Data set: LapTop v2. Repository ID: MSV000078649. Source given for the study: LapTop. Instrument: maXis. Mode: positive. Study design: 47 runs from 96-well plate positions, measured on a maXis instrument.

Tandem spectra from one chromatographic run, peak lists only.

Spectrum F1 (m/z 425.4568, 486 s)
peaks = {401.7756: 87, 318.8537: 87, 232.0926: 87, 194.8644: 94, 185.1680: 100, 177.1626: 98, 147.1047: 85, 138.9196: 85, 133.0873: 92, 121.0922: 98}

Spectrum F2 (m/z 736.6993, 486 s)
peaks = {735.1384: 62, 733.6874: 78, 733.6752: 72, 733.6337: 100, 485.3762: 94, 482.4060: 61, 187.1909: 61, 185.0796: 56, 158.9966: 64, 118.8921: 56}

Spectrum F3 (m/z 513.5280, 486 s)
peaks = {511.4937: 100, 477.3624: 26, 431.0459: 29, 307.2467: 29, 289.1447: 29, 261.1934: 38, 260.1916: 31, 240.2828: 29, 226.9888: 26, 140.9805: 30}

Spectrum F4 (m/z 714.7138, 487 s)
peaks = {711.6539: 46, 648.6046: 31, 477.4536: 26, 463.3846: 28, 401.2973: 32, 277.1969: 28, 263.3098: 37, 262.3059: 100, 201.2140: 30, 130.0105: 47}

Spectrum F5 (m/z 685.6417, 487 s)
peaks = {683.5915: 44, 682.6976: 28, 671.6211: 29, 433.3283: 34, 431.3630: 100, 405.3143: 28, 403.3173: 32, 401.3129: 41, 385.3235: 27, 361.3112: 31}

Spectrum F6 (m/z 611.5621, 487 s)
peaks = {609.8591: 24, 609.5320: 73, 609.1922: 85, 609.0258: 29, 608.8638: 100, 608.5533: 34, 607.3489: 16, 523.4763: 15, 498.1367: 14, 359.2416: 15}

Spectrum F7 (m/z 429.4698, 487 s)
peaks = {411.4330: 65, 393.4219: 44, 159.1451: 66, 157.1296: 100, 147.1412: 37, 133.1227: 37, 131.1086: 36, 109.1197: 38, 105.0881: 39, 95.1022: 41}

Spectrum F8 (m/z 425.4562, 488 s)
peaks = {411.4400: 86, 393.4250: 60, 281.2730: 48, 211.1885: 55, 201.1925: 100, 182.1361: 76, 175.1462: 82, 171.1476: 57, 161.1628: 47, 135.1024: 49}

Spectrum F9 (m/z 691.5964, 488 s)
peaks = {689.6111: 100, 688.6486: 34, 688.6027: 64, 579.4155: 37, 489.4536: 32, 431.3574: 39, 325.2238: 33, 251.1360: 76, 233.1208: 57, 205.1224: 53}

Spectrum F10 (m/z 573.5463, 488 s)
peaks = {571.5491: 15, 571.5059: 7, 481.9506: 4, 319.2399: 5, 318.2335: 17, 317.2289: 100, 315.2107: 6, 257.2015: 3, 183.1278: 3, 96.8732: 3}

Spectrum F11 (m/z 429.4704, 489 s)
peaks = {411.4674: 100, 183.1582: 35, 175.1559: 60, 173.1387: 36, 161.1401: 42, 147.1547: 44, 145.1391: 59, 131.1210: 41, 123.1478: 44, 95.1101: 36}

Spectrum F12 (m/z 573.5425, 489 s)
peaks = {571.6054: 4, 318.2576: 17, 317.2533: 100}

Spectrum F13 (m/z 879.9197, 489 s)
peaks = {877.8794: 13, 877.8349: 14, 877.7729: 10, 876.8303: 18, 584.5498: 11, 530.4506: 10, 470.4920: 11, 469.4772: 11, 452.4714: 42, 451.4706: 100}

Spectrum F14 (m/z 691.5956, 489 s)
peaks = {689.6490: 54, 688.6656: 35, 631.5916: 39, 519.4243: 28, 459.3835: 26, 432.3952: 26, 269.1707: 40, 251.1549: 100, 233.1386: 81, 187.1263: 31}

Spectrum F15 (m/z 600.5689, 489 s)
peaks = {597.5769: 27, 485.4845: 26, 365.2211: 24, 345.2930: 100, 317.2549: 62, 315.2351: 25, 296.2674: 23, 233.1725: 28, 173.1994: 53, 117.1183: 33}

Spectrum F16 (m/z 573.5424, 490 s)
peaks = {573.5448: 21, 319.2581: 6, 318.2490: 17, 317.2461: 100, 291.2162: 3}

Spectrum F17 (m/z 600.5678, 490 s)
peaks = {598.5825: 18, 597.6096: 14, 597.5603: 22, 485.4547: 14, 346.2861: 20, 345.2849: 100, 317.2466: 49, 214.2061: 15, 183.1408: 14, 173.1934: 44}

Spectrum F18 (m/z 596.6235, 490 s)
peaks = {487.3775: 15, 345.2891: 26, 343.2700: 22, 317.2459: 100, 311.2840: 16, 207.1900: 16, 185.0609: 17, 184.1854: 16, 173.1934: 17, 125.1357: 15}

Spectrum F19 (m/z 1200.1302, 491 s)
peaks = {1200.1389: 100, 1198.1404: 6, 1198.0807: 6, 809.6375: 6, 738.5848: 8, 431.0122: 7, 333.2468: 11, 227.0061: 10, 193.1690: 7, 113.1170: 6}

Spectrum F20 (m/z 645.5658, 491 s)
peaks = {643.6062: 68, 642.6178: 14, 613.0739: 19, 612.5669: 27, 612.0667: 100, 611.5638: 94, 610.5516: 12, 391.3362: 16, 387.3043: 14, 249.1711: 12}

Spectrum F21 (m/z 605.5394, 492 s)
peaks = {603.5355: 100, 545.4730: 37, 493.3622: 62, 346.2626: 48, 345.2730: 43, 333.2234: 33, 319.2405: 54, 243.1047: 32, 225.1169: 75, 151.0978: 60}

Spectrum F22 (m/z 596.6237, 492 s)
peaks = {594.5698: 9, 573.4977: 13, 552.4761: 10, 546.0632: 8, 500.7248: 9, 343.2526: 11, 318.2307: 15, 317.2270: 100, 177.1219: 9, 153.1203: 13}

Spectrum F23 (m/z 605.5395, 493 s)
peaks = {603.5804: 35, 603.5453: 68, 602.5668: 51, 545.4835: 100, 493.3669: 90, 225.1172: 93, 207.1051: 63, 179.1062: 48, 161.0904: 85, 133.0912: 37}

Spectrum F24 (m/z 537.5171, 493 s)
peaks = {535.4988: 100, 472.4569: 27, 471.4878: 26, 469.4871: 26, 428.8633: 27, 333.2950: 24, 289.2526: 25, 261.2061: 25, 245.8572: 24, 130.0098: 26}

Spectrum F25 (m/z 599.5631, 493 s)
peaks = {597.5211: 22, 597.0134: 21, 596.5148: 24, 573.5164: 9, 345.2711: 9, 341.2307: 10, 318.2391: 16, 317.2330: 100, 226.9936: 8, 177.1221: 8}

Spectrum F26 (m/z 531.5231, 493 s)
peaks = {377.3991: 6, 289.2255: 6, 276.2158: 22, 275.2147: 100, 267.2053: 6, 262.2037: 12, 261.1958: 22, 231.8564: 5, 211.9083: 5, 117.0912: 6}

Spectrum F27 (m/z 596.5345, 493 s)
peaks = {594.5051: 7, 593.5742: 10, 341.2373: 13, 318.2308: 6, 317.2313: 100, 277.2369: 6, 213.1549: 7, 195.1405: 6, 169.1446: 6, 83.8960: 6}

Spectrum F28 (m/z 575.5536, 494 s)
peaks = {573.5227: 17, 320.2517: 3, 319.2465: 13, 318.2336: 20, 317.2334: 100}

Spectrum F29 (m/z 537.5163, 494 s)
peaks = {535.5395: 100, 509.7186: 42, 413.8893: 41, 231.1664: 31, 199.0498: 33, 184.9383: 51, 180.0596: 38, 133.1493: 45, 130.0256: 42, 107.1143: 33}

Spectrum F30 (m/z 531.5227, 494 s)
peaks = {484.3210: 7, 465.4702: 8, 464.3596: 8, 277.2355: 7, 276.2352: 41, 275.2323: 100, 261.2097: 12, 247.1502: 7, 133.8962: 7, 48.0239: 7}

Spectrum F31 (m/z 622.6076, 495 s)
peaks = {620.6019: 83, 620.2684: 45, 619.6103: 80, 335.2671: 100, 255.2980: 44, 243.0144: 46, 201.1794: 61, 167.1493: 43, 155.1102: 45, 110.0924: 43}

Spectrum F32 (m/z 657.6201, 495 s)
peaks = {655.6502: 36, 655.6127: 56, 403.3326: 35, 402.3441: 48, 401.3313: 100, 399.3182: 60, 375.3048: 33, 331.2672: 32, 261.1838: 40, 233.1346: 35}

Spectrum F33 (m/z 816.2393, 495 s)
peaks = {814.2383: 26, 813.8613: 42, 813.7961: 100, 813.7775: 43, 813.7587: 82, 808.3337: 37, 679.6247: 29, 575.5749: 28, 573.5652: 34, 219.1831: 30}

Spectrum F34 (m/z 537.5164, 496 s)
peaks = {535.9178: 23, 535.6294: 24, 535.5308: 100, 497.3953: 38, 485.1944: 22, 371.3188: 27, 369.3035: 46, 238.2170: 23, 189.1493: 24, 156.1379: 26}

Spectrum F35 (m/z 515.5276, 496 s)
peaks = {513.4902: 12, 261.2108: 21, 257.2193: 12, 251.1914: 8, 251.1126: 9, 233.1763: 100, 161.0313: 10, 143.0812: 10, 128.9881: 9, 125.0236: 8}

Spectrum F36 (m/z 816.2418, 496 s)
peaks = {814.4292: 25, 814.2428: 25, 813.7782: 100, 812.7921: 21, 779.7338: 29, 537.5366: 28, 531.4597: 29, 337.1899: 23, 253.9061: 22, 98.8601: 22}

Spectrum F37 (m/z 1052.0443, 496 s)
peaks = {1049.9856: 4, 1048.9930: 3, 575.5512: 4, 540.5261: 6, 539.5387: 15, 538.5355: 26, 537.5328: 100, 535.5309: 4, 317.2618: 6, 227.0053: 4}

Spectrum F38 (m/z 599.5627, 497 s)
peaks = {598.0186: 7, 597.5308: 8, 347.2898: 7, 346.2789: 8, 345.2676: 18, 319.2424: 16, 318.2323: 29, 317.2312: 100, 183.1455: 6, 167.1361: 7}

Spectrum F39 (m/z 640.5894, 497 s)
peaks = {638.5676: 66, 637.5931: 100, 637.5606: 38, 595.3965: 36, 538.5042: 35, 537.5007: 42, 465.3965: 37, 359.2667: 37, 214.1952: 36, 173.2004: 40}

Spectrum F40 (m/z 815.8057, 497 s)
peaks = {813.7153: 100, 812.7650: 52, 812.7181: 58, 775.2676: 42, 749.1844: 47, 543.4532: 43, 532.4484: 45, 505.4913: 52, 395.9758: 42, 271.2280: 45}

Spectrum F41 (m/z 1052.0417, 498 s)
peaks = {1049.9330: 5, 1047.9399: 5, 631.5704: 4, 599.5509: 5, 557.4897: 5, 540.4941: 5, 539.4941: 11, 538.4989: 36, 537.4954: 100, 517.4952: 5}

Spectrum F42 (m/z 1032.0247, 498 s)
peaks = {809.7266: 13, 537.4927: 18, 533.4202: 11, 518.4880: 20, 517.4796: 100, 266.0161: 13, 235.1673: 20, 234.1677: 12, 233.1578: 59, 226.9943: 19}

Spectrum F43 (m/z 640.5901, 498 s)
peaks = {639.0507: 55, 638.5626: 85, 638.5469: 69, 637.6293: 53, 637.5486: 100, 402.2954: 53, 401.2915: 69, 385.2967: 52, 261.1770: 53, 209.1101: 70}

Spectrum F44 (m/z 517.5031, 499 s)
peaks = {515.4589: 19, 515.4264: 12, 408.3139: 13, 336.0240: 13, 263.1977: 13, 235.1693: 55, 233.1517: 100, 190.0585: 10, 151.1360: 11, 106.0857: 10}

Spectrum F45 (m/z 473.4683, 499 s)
peaks = {471.4232: 100, 412.8631: 52, 369.8843: 54, 302.1170: 57, 276.0357: 72, 268.2513: 74, 205.1081: 57, 191.1430: 59, 184.9206: 56, 153.0909: 80}

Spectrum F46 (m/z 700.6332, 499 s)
peaks = {698.6122: 38, 697.6310: 34, 445.3220: 36, 419.3078: 75, 417.2929: 42, 320.2026: 41, 302.1901: 34, 263.2986: 36, 262.2964: 100, 226.9894: 48}

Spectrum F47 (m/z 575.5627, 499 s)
peaks = {573.5061: 26, 572.5206: 9, 320.2441: 45, 319.2383: 100, 318.2101: 14, 317.2190: 34, 301.2240: 13, 259.2267: 7, 249.1595: 8, 99.0797: 8}

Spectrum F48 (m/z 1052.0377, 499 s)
peaks = {731.5772: 9, 575.5145: 7, 539.4750: 26, 538.4859: 36, 537.4799: 100, 522.9176: 6, 408.7802: 7, 317.2227: 10, 141.0853: 7, 78.1098: 6}

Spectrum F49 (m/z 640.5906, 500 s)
peaks = {638.8735: 32, 638.6472: 30, 638.5764: 31, 638.5374: 48, 638.0728: 26, 637.6492: 29, 637.5616: 35, 401.3099: 27, 385.3121: 100, 329.3020: 26}

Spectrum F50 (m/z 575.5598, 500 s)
peaks = {573.5234: 30, 572.8384: 8, 551.8121: 7, 505.4893: 8, 320.2554: 15, 319.2515: 100, 317.2437: 10, 289.2450: 7, 259.2177: 13, 149.9294: 7}

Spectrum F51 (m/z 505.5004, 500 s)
peaks = {503.5133: 74, 503.4776: 69, 491.8018: 56, 486.4537: 56, 462.4671: 57, 252.9189: 100, 250.1970: 59, 231.0960: 59, 184.9294: 68, 95.1079: 81}

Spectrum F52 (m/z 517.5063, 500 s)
peaks = {515.4637: 65, 407.3176: 37, 261.1983: 40, 236.2149: 23, 236.1796: 45, 235.1806: 71, 234.1619: 44, 233.1614: 100, 148.8746: 25, 105.0887: 25}

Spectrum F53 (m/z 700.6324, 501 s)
peaks = {640.5822: 85, 445.3399: 74, 419.3503: 66, 419.3156: 63, 417.3074: 100, 363.0056: 59, 262.3058: 78, 256.1837: 64, 229.0118: 59, 226.9998: 69}

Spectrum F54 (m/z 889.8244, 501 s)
peaks = {887.8632: 100, 886.8592: 71, 689.6161: 60, 631.5675: 64, 606.5109: 44, 531.4550: 51, 523.4669: 41, 227.0059: 54, 171.1396: 64, 159.0053: 40}

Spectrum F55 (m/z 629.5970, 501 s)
peaks = {627.6241: 100, 626.6365: 68, 347.3111: 82, 346.2965: 68, 345.2851: 93, 329.2511: 61, 275.2434: 58, 227.0097: 89, 214.2128: 78, 173.1975: 100}

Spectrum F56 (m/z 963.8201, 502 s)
peaks = {961.9093: 75, 960.9225: 90, 960.4250: 66, 959.9180: 93, 684.5386: 76, 683.5319: 100, 617.5910: 65, 266.0230: 88, 227.0085: 83, 159.0030: 70}

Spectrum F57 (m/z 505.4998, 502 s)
peaks = {503.5119: 84, 444.4650: 98, 435.3473: 85, 414.0178: 95, 371.2542: 78, 268.2242: 85, 207.1717: 80, 199.0886: 91, 163.0402: 100, 113.1364: 73}

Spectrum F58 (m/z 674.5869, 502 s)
peaks = {672.6596: 13, 671.6710: 21, 671.6594: 8, 671.6418: 17, 641.6110: 27, 641.1082: 72, 640.6075: 100, 417.3323: 11, 266.0303: 9, 227.0095: 8}

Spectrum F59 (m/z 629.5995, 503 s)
peaks = {627.6228: 46, 627.5807: 76, 627.0912: 45, 626.5793: 71, 626.0830: 100, 603.5863: 29, 345.2910: 48, 174.2044: 32, 173.1970: 87, 117.1201: 27}

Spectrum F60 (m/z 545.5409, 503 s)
peaks = {543.5608: 18, 466.2976: 15, 291.2562: 17, 290.2999: 14, 289.2538: 28, 287.2314: 14, 262.2170: 20, 261.2115: 100, 187.1867: 18, 163.1556: 14}

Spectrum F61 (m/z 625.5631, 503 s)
peaks = {623.6459: 92, 574.5174: 53, 371.3369: 68, 345.2877: 100, 303.2681: 60, 216.9727: 55, 209.1342: 83, 189.2000: 58, 185.1846: 55, 173.1951: 64}

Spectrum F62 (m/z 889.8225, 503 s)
peaks = {887.8739: 100, 887.8196: 62, 886.8535: 54, 886.7997: 74, 885.8387: 66, 819.8163: 55, 632.5782: 58, 575.4839: 49, 261.2109: 66, 227.0094: 50}

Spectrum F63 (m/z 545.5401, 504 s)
peaks = {545.5465: 52, 292.2571: 3, 263.2208: 4, 262.2113: 13, 261.2082: 100, 119.1124: 4, 105.0917: 4}

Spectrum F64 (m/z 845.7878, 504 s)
peaks = {845.7979: 100, 843.9653: 6, 843.8793: 5, 843.7963: 17, 843.2816: 5, 842.7949: 4, 816.2750: 4, 815.7730: 4, 814.7573: 5, 503.4136: 4}

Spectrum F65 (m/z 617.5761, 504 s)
peaks = {617.5822: 100, 615.5764: 21, 614.5766: 10, 363.2865: 9, 361.3311: 7, 361.2799: 7, 333.2449: 18, 331.2356: 7, 315.2317: 6, 255.2173: 6}

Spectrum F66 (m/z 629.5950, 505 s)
peaks = {627.6196: 73, 627.0579: 36, 626.6187: 38, 626.5730: 100, 626.0682: 90, 563.5505: 39, 361.2765: 38, 347.3070: 31, 214.2013: 42, 173.1919: 31}

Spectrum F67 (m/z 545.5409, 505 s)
peaks = {289.2523: 9, 275.2329: 4, 263.2194: 4, 262.2185: 21, 261.2144: 100, 249.1784: 4, 164.1555: 4, 163.1503: 5, 144.1299: 4, 119.0399: 4}

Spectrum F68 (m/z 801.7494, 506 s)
peaks = {661.6249: 90, 601.5422: 96, 545.4935: 100, 534.4891: 90, 527.4641: 96, 517.4054: 94, 419.3549: 95, 363.0272: 93, 335.2735: 94, 159.0044: 87}

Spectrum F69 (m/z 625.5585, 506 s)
peaks = {623.6600: 73, 623.6264: 94, 623.5920: 100, 557.5488: 70, 426.4627: 50, 371.3111: 70, 345.2926: 60, 343.2718: 72, 227.0138: 80, 173.2049: 89}

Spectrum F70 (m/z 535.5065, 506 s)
peaks = {533.5026: 74, 417.3090: 47, 377.4062: 48, 329.2571: 49, 291.2786: 49, 280.2226: 48, 277.2444: 100, 130.0212: 81, 120.0880: 48, 94.8889: 49}

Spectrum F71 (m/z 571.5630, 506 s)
peaks = {569.8633: 19, 569.5719: 15, 568.5713: 16, 319.2791: 32, 262.2151: 28, 261.2145: 100, 201.2199: 14, 123.1099: 14, 113.9170: 16, 95.1118: 16}

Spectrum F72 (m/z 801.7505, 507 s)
peaks = {801.7404: 100, 799.6856: 5, 797.7448: 4, 547.4681: 7, 545.4548: 4, 517.4057: 4, 502.3972: 4, 386.2902: 4, 363.3012: 4, 158.9978: 5}

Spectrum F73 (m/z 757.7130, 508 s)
peaks = {755.7007: 64, 617.5601: 58, 601.5626: 60, 558.4943: 69, 557.4804: 51, 503.4010: 98, 502.3862: 59, 501.3901: 100, 499.3642: 57, 401.3217: 86}

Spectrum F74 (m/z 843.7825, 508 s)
peaks = {842.0607: 36, 841.7626: 73, 841.7459: 100, 840.7576: 69, 839.6962: 34, 385.2944: 35, 345.3075: 34, 226.9921: 49, 214.2089: 35, 209.1199: 33}

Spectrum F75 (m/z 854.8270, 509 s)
peaks = {852.8349: 65, 852.7872: 100, 601.5546: 68, 601.4622: 60, 599.4299: 78, 581.5027: 75, 516.4211: 70, 250.2128: 61, 226.9986: 72, 158.9962: 71}

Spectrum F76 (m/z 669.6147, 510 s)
peaks = {667.6401: 97, 667.4070: 57, 666.9447: 70, 640.6165: 53, 417.3332: 84, 415.4338: 81, 402.0382: 59, 389.3255: 50, 387.3374: 100, 266.0336: 95}

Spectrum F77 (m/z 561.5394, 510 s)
peaks = {559.6622: 43, 559.5265: 100, 525.6052: 43, 466.2866: 38, 389.3430: 37, 291.9739: 47, 275.1973: 63, 267.1939: 40, 259.2314: 50, 213.8753: 41}

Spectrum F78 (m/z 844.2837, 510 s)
peaks = {841.8505: 50, 841.7850: 100, 779.7930: 28, 755.7272: 27, 671.6935: 35, 605.6469: 35, 441.0774: 32, 319.9550: 30, 266.0289: 36, 227.0069: 48}

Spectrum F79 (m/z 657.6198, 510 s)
peaks = {655.6656: 35, 654.6666: 47, 653.9279: 14, 402.3364: 15, 401.3336: 100, 375.3118: 16, 317.2571: 30, 313.2816: 12, 249.2216: 13, 184.9394: 13}

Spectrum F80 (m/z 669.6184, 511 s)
peaks = {669.6149: 100, 667.6034: 2, 666.6343: 2, 665.6420: 2, 627.6006: 2, 417.3166: 2, 415.4107: 2, 363.0074: 2, 266.0183: 3, 227.0021: 4}

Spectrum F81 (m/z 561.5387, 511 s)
peaks = {561.5347: 100, 559.6527: 11, 559.5711: 7, 559.5112: 8, 477.4680: 5, 347.2786: 4, 329.3426: 4, 279.2346: 5, 128.0952: 4, 119.1137: 4}

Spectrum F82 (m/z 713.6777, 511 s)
peaks = {713.6768: 100, 711.6194: 8, 645.6399: 6, 645.5949: 7, 431.3778: 7, 429.3459: 6, 403.3382: 7, 401.3251: 7, 267.2143: 7, 227.0089: 6}

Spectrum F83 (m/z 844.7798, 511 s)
peaks = {844.7748: 100, 842.8030: 15, 842.7548: 15, 841.7770: 13, 840.7598: 8, 505.4979: 8, 473.4397: 7, 363.0093: 8, 305.0498: 8, 227.0012: 10}

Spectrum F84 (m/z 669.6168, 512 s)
peaks = {667.6580: 40, 667.6157: 100, 667.2443: 52, 666.6105: 55, 647.9257: 39, 401.3094: 39, 275.2132: 38, 266.0143: 52, 226.9988: 78, 158.9960: 58}

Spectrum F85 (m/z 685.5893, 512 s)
peaks = {683.6613: 64, 683.6135: 77, 614.6490: 72, 429.3485: 59, 403.3385: 66, 402.3137: 69, 401.3158: 100, 296.0472: 51, 226.9978: 60, 158.1062: 47}

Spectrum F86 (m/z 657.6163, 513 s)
peaks = {656.0828: 6, 655.6193: 9, 655.5851: 9, 655.0724: 6, 654.6368: 5, 654.6058: 5, 654.5728: 6, 403.3202: 7, 402.3135: 32, 401.3129: 100}

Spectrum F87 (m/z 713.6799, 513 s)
peaks = {711.7716: 52, 670.5874: 61, 629.5356: 100, 608.5479: 45, 496.3789: 51, 440.3300: 43, 431.3587: 54, 401.3128: 48, 297.8978: 48, 289.1624: 43}

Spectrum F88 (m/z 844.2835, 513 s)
peaks = {842.7557: 56, 841.8378: 19, 841.7464: 100, 840.8301: 34, 840.7900: 29, 840.7467: 21, 799.4529: 19, 587.4860: 20, 512.8905: 23, 226.9970: 23}

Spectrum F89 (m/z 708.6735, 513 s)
peaks = {705.6239: 33, 663.5912: 41, 607.5172: 59, 552.4469: 21, 551.4407: 47, 496.3700: 54, 495.3679: 100, 439.2910: 28, 383.2203: 44, 327.1438: 21}

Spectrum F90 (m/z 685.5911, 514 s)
peaks = {685.5933: 100, 683.6458: 8, 431.3812: 2, 429.3571: 4, 403.3340: 9, 402.3241: 5, 401.3188: 12, 377.3204: 3, 361.3145: 2, 158.9989: 2}

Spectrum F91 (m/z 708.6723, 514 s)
peaks = {664.6063: 22, 663.6015: 37, 608.5303: 22, 607.5309: 71, 551.4539: 68, 496.3810: 31, 495.3778: 100, 440.3080: 27, 439.3002: 60, 383.2297: 36}

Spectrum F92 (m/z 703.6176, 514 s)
peaks = {701.6592: 48, 671.1224: 19, 670.6257: 42, 670.1179: 97, 669.6193: 100, 663.6060: 66, 607.5274: 28, 551.4531: 24, 363.0128: 16, 227.0033: 19}

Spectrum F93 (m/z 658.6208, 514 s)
peaks = {658.6260: 63, 656.6489: 25, 655.5934: 62, 655.0925: 65, 619.5637: 21, 495.3768: 33, 402.3251: 51, 401.3247: 100, 243.2364: 22, 173.1946: 21}

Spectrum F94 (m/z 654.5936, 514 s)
peaks = {654.5936: 100, 652.6774: 12, 651.6530: 21, 402.3231: 18, 402.0377: 7, 401.3215: 52, 290.0219: 8, 226.9983: 8, 173.1954: 10, 115.1371: 12}

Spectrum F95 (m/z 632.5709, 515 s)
peaks = {632.5714: 100, 630.6221: 22, 629.6123: 42, 629.5780: 37, 628.9138: 19, 363.0056: 27, 345.2863: 15, 227.0056: 79, 219.1097: 18, 159.0003: 17}

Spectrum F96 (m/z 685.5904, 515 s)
peaks = {682.6396: 23, 655.1136: 24, 654.5756: 18, 430.3773: 21, 429.3692: 30, 404.3509: 27, 403.3451: 40, 402.3358: 19, 401.3288: 100, 345.2936: 21}

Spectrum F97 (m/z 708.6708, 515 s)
peaks = {664.6168: 24, 663.6156: 44, 607.5389: 68, 551.4659: 74, 496.3913: 50, 495.3857: 93, 439.3120: 100, 384.2366: 24, 383.2340: 56, 327.1573: 38}

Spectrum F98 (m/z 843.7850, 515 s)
peaks = {841.8663: 41, 841.7936: 100, 840.7996: 61, 777.7601: 46, 774.7402: 43, 499.4558: 41, 456.4062: 39, 431.0027: 43, 363.0119: 43, 266.0230: 46}

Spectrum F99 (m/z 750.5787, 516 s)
peaks = {712.5575: 17, 711.5568: 38, 710.5600: 35, 709.5543: 100, 694.5121: 15, 693.5137: 18, 685.6035: 12, 669.6292: 10, 473.2645: 10, 387.3023: 8}

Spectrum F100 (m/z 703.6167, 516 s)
peaks = {701.6680: 32, 671.1368: 17, 670.6337: 41, 670.1331: 79, 669.6315: 100, 663.6152: 46, 607.5430: 44, 551.4642: 33, 431.0209: 14, 227.0073: 14}

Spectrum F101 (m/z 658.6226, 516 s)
peaks = {656.6178: 11, 655.6078: 28, 655.0978: 25, 589.5889: 11, 551.4705: 11, 495.3823: 13, 403.3397: 11, 402.3298: 32, 401.3278: 100, 173.1955: 19}

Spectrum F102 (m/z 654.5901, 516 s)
peaks = {652.6666: 12, 651.6696: 24, 585.5868: 13, 429.4064: 9, 402.3276: 19, 401.3276: 100, 241.1740: 10, 214.2076: 8, 173.1985: 12, 158.9948: 8}

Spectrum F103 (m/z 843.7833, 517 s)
peaks = {842.2610: 31, 841.9160: 35, 841.8145: 99, 776.1008: 28, 675.6615: 29, 470.0470: 45, 266.0359: 100, 256.0046: 29, 227.0153: 39, 121.0982: 27}

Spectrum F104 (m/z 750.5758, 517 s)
peaks = {747.7247: 9, 713.5672: 7, 712.5818: 15, 711.5706: 52, 710.5793: 45, 709.5712: 100, 695.5364: 10, 694.5451: 10, 693.5327: 20, 685.6180: 11}

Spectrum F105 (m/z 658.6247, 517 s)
peaks = {656.1299: 18, 655.6220: 36, 655.1151: 41, 551.4713: 13, 495.4047: 18, 402.3408: 33, 401.3393: 100, 362.3114: 12, 231.2562: 16, 173.2021: 14}

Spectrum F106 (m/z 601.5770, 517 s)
peaks = {599.5883: 7, 571.0245: 5, 347.3146: 11, 343.2828: 6, 319.2653: 6, 318.2644: 20, 317.2591: 100, 263.2398: 5, 227.0144: 9, 105.0982: 5}

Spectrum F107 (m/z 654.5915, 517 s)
peaks = {652.6854: 18, 651.6791: 12, 619.6161: 10, 431.0214: 10, 411.4720: 19, 402.3365: 51, 401.3378: 100, 317.2557: 15, 227.0122: 9, 173.2028: 13}

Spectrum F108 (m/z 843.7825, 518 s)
peaks = {843.7782: 100, 842.0832: 6, 841.7707: 8, 841.3000: 3, 775.7487: 4, 365.2222: 5, 267.0287: 4, 266.0206: 4, 228.0051: 4, 227.0017: 7}

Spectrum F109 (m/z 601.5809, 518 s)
peaks = {601.5743: 38, 599.5625: 12, 345.2789: 25, 319.2530: 24, 318.2478: 43, 317.2430: 100, 315.2624: 7, 305.2448: 7, 266.0385: 10, 158.9991: 12}

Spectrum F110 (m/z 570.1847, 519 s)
peaks = {570.1846: 100, 567.5199: 10, 567.0116: 10, 565.2667: 9, 506.5045: 11, 505.4957: 11, 227.0010: 17, 162.0591: 9, 158.9964: 15, 71.0428: 10}

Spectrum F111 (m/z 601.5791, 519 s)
peaks = {599.5470: 10, 599.5164: 12, 598.5429: 8, 397.4754: 6, 347.2748: 11, 345.2647: 11, 320.2462: 7, 318.2345: 33, 317.2300: 100, 226.9973: 8}

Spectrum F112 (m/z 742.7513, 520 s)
peaks = {562.6099: 28, 544.6166: 38, 485.3804: 49, 461.3749: 17, 300.3484: 17, 282.3326: 16, 280.3146: 21, 263.3039: 33, 262.3019: 100, 250.2993: 27}

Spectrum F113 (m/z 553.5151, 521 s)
peaks = {551.7602: 7, 550.7458: 10, 314.2503: 24, 313.2452: 100, 257.8540: 9, 217.1319: 8, 187.1488: 7, 135.9344: 8, 84.9648: 7, 71.1040: 7}

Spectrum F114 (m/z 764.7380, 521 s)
peaks = {762.7419: 45, 761.7256: 37, 760.7136: 32, 511.4311: 32, 474.3944: 32, 467.4035: 30, 427.3495: 32, 348.3671: 70, 226.9954: 100, 181.7956: 30}

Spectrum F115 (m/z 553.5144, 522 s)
peaks = {551.7933: 18, 551.4606: 22, 550.7303: 37, 372.3113: 16, 314.2376: 46, 313.2325: 100, 263.2379: 16, 249.1547: 16, 213.0131: 18, 197.9924: 18}

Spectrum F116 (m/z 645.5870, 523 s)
peaks = {643.6154: 57, 643.5455: 100, 642.6185: 30, 570.4940: 20, 387.3058: 33, 240.1810: 20, 233.1130: 77, 226.9814: 26, 158.9943: 26, 113.8659: 23}

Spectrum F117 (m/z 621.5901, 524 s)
peaks = {619.5680: 100, 433.4260: 46, 363.2807: 27, 341.2434: 32, 212.1281: 44, 211.1390: 50, 207.9773: 22, 183.1353: 28, 111.1075: 35, 107.1069: 22}

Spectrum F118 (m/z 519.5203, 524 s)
peaks = {340.3446: 9, 333.2356: 11, 264.2163: 29, 263.2109: 100, 226.9940: 10, 183.0132: 9, 162.9785: 8, 151.1402: 9, 139.1377: 8, 107.0720: 10}
